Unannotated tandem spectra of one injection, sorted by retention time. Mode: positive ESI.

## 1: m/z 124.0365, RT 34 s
peaks = {79.0544: 0.127, 83.0619: 0.055, 97.0101: 0.091, 98.9664: 0.136, 99.0125: 0.150, 117.9576: 0.114, 124.0360: 1.000}

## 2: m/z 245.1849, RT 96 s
peaks = {84.0825: 0.161, 86.0949: 0.532, 87.0975: 0.101, 116.9954: 0.092, 132.1162: 0.092, 203.0329: 0.087, 212.0539: 0.151, 218.0270: 0.087, 221.9473: 0.092, 223.0142: 0.092, 224.1368: 0.161, 227.1214: 0.106, 238.8772: 0.128, 245.1819: 1.000}

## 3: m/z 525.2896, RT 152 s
peaks = {118.0593: 0.078, 143.1036: 0.058, 172.0311: 0.056, 174.0960: 0.056, 174.8774: 0.056, 203.1197: 0.064, 254.0985: 0.054, 271.1095: 0.058, 306.1008: 0.070, 380.4463: 0.064, 388.2180: 0.056, 425.7397: 0.068, 426.2602: 0.058, 525.2894: 1.000}

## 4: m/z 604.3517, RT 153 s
peaks = {85.0295: 0.735, 89.0620: 0.714, 133.0826: 0.877, 149.0645: 0.673, 203.0651: 0.755, 261.1303: 0.673, 305.1593: 0.592, 367.1954: 0.755, 454.2234: 0.612, 499.0774: 0.612, 525.2461: 0.714, 572.2241: 0.653, 587.3290: 1.000, 602.2910: 0.775}

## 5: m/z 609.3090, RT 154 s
peaks = {86.0963: 0.059, 125.0337: 0.068, 136.0733: 0.064, 166.1187: 0.053, 173.1411: 0.059, 177.1093: 0.055, 208.0949: 0.059, 241.0677: 0.062, 301.1960: 0.059, 310.0494: 0.053, 383.2201: 0.062, 494.5439: 0.083, 589.3430: 0.055, 609.3021: 1.000}

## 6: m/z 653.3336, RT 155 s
peaks = {86.0940: 0.067, 89.0623: 0.060, 186.0785: 0.060, 208.0634: 0.069, 221.1415: 0.067, 223.1563: 0.058, 263.1179: 0.071, 362.1562: 0.067, 419.1122: 0.077, 420.1517: 0.085, 483.1972: 0.060, 636.3655: 0.062, 637.2269: 0.069, 653.3372: 1.000}

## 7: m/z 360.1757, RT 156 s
peaks = {109.0522: 0.082, 119.0884: 0.098, 122.0610: 0.082, 137.0584: 0.107, 156.0796: 0.088, 163.0598: 0.107, 184.1079: 0.101, 199.1819: 0.205, 219.1223: 0.088, 229.0995: 0.085, 281.1713: 0.079, 315.1133: 0.082, 357.6718: 0.145, 360.1741: 1.000}

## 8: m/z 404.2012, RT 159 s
peaks = {89.0620: 0.214, 127.0369: 0.293, 133.0860: 0.112, 151.0399: 0.154, 154.0458: 0.311, 162.0557: 0.112, 165.0443: 0.109, 171.0458: 0.127, 174.0526: 0.939, 193.0707: 1.000, 235.0781: 0.752, 391.1049: 0.172, 401.6871: 0.127, 404.2015: 0.511}

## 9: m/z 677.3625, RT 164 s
peaks = {87.0455: 0.064, 89.0594: 0.294, 133.0865: 0.179, 177.1132: 0.105, 207.0488: 0.056, 277.0950: 0.056, 278.0955: 0.076, 437.2389: 0.084, 666.8779: 0.060, 674.3544: 0.265, 674.8522: 0.143, 675.3509: 0.080, 675.8599: 0.054, 677.3627: 1.000}

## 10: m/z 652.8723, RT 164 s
peaks = {87.0464: 0.212, 89.0590: 1.000, 95.0479: 0.145, 133.0853: 0.590, 155.0645: 0.118, 177.1085: 0.399, 199.0982: 0.088, 230.1160: 0.120, 233.0689: 0.099, 243.1199: 0.160, 349.1811: 0.099, 393.2020: 0.143, 405.1763: 0.092, 586.2925: 0.111}

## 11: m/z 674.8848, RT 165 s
peaks = {87.0424: 0.353, 89.0592: 1.000, 133.0847: 1.000, 156.0752: 0.172, 177.1098: 0.413, 189.1172: 0.172, 195.1217: 0.234, 243.1146: 0.131, 261.1291: 0.147, 437.2337: 0.228, 463.2581: 0.159, 525.2756: 0.166, 569.3132: 0.150, 652.3384: 0.156}

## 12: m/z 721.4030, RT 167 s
peaks = {89.0597: 0.609, 133.0843: 0.459, 137.0622: 0.100, 177.1133: 0.256, 239.1555: 0.121, 270.1411: 0.094, 277.0960: 0.106, 569.3187: 0.097, 658.0073: 0.103, 696.3835: 0.200, 718.3808: 0.326, 718.8835: 0.165, 719.3825: 0.144, 721.3992: 1.000}

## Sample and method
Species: Homo sapiens
Mass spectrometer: maXis
This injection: clinical group: liver cirrhosis; method: reverse phase C18, ESI positive, maXis II; extract: methanol-water (1:1); material: feces
Data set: twin study
